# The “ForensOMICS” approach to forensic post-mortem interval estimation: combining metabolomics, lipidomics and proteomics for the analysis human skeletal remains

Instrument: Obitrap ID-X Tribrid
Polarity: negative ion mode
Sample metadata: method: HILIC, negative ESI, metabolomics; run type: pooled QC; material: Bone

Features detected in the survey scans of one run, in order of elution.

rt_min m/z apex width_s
1.73 363.179 5.9e4 4
1.73 519.255 5.8e4 4
1.73 384.224 5.7e4 8
1.73 506.988 5.4e4 3
1.73 411.254 4.8e4 2
1.73 611.311 4.6e4 9
1.73 624.333 4.5e4 4
1.74 664.063 2.0e5 5
1.74 475.269 1.5e5 4
1.74 509.271 9.1e4 15
1.74 398.239 7.8e4 9
1.74 414.234 7.4e4 5
1.74 356.248 6.8e4 11
1.74 649.448 6.8e4 5
1.74 566.292 6.4e4 10
1.74 535.019 6.3e4 10
1.74 498.254 6.1e4 7
1.74 387.187 4.7e4 8
1.74 464.249 4.6e4 6
1.74 453.227 4.5e4 4
1.75 468.244 8.2e4 7
1.75 536.299 7.6e4 6
1.75 507.256 7.4e4 11
1.75 415.288 5.0e4 12
1.76 424.218 1.5e5 10
1.76 426.234 1.5e5 9
1.76 579.342 1.0e5 5
1.76 550.314 1.0e5 3
1.76 357.176 9.2e4 11
1.76 593.357 7.7e4 4
1.76 500.270 7.3e4 5
1.76 458.260 5.9e4 5
1.76 508.268 5.4e4 3
1.76 508.304 5.4e4 2
1.77 355.197 1.2e5 13
1.77 373.208 9.0e4 5
1.77 383.192 8.9e4 8
1.77 520.304 8.6e4 7
1.77 470.260 8.3e4 11
1.77 472.239 8.3e4 8
1.77 399.223 8.2e4 9
1.77 385.207 7.5e4 8
1.77 449.273 6.8e4 12
1.77 370.208 6.5e4 11
1.77 523.251 6.3e4 15
1.77 426.321 5.9e4 13
1.77 621.353 5.6e4 5
1.77 381.176 5.4e4 4
1.77 507.293 4.4e4 6
1.78 472.276 1.0e5 4
1.78 420.282 8.8e4 12
1.78 454.265 8.7e4 8
1.78 525.302 8.0e4 15
1.78 399.273 7.3e4 6
1.78 444.244 6.7e4 12
1.78 430.265 6.4e4 9
1.78 534.319 5.0e4 8
1.78 466.265 4.6e4 4
1.79 724.870 1.4e5 6
1.79 961.202 1.4e5 5
1.79 369.213 1.3e5 9
1.79 621.434 1.3e5 13
1.79 412.218 1.2e5 12
1.79 377.193 1.1e5 9
1.79 444.281 1.1e5 6
1.79 369.263 1.1e5 12
1.79 371.192 1.0e5 9
1.79 808.831 9.9e4 5
1.79 792.857 9.3e4 6
1.79 523.287 9.0e4 6
1.79 564.330 8.7e4 6
1.79 619.417 7.4e4 5
1.79 613.353 7.2e4 10
1.79 367.197 7.1e4 11
1.79 367.233 6.0e4 10
1.79 541.297 5.6e4 6
1.79 366.142 5.0e4 9
1.79 427.216 4.5e4 6
1.80 656.883 2.4e5 6
1.80 672.856 2.4e5 8
1.80 357.244 1.7e5 13
1.80 741.054 1.6e5 10
1.80 740.844 1.2e5 8
1.80 401.121 1.2e5 7
1.80 973.072 1.1e5 9
1.80 855.030 1.1e5 9
1.80 469.108 9.1e4 6
1.80 381.280 8.6e4 8
1.80 736.135 7.9e4 5
1.80 413.239 7.8e4 6
1.80 440.249 7.6e4 10
1.80 401.238 7.5e4 11
1.80 439.267 7.2e4 6
1.80 552.363 7.2e4 11
1.80 537.096 6.9e4 5
1.80 555.313 6.3e4 5
1.80 410.239 6.0e4 11
1.80 446.159 5.5e4 5
1.80 416.213 5.4e4 7
1.80 1007.224 5.3e4 3
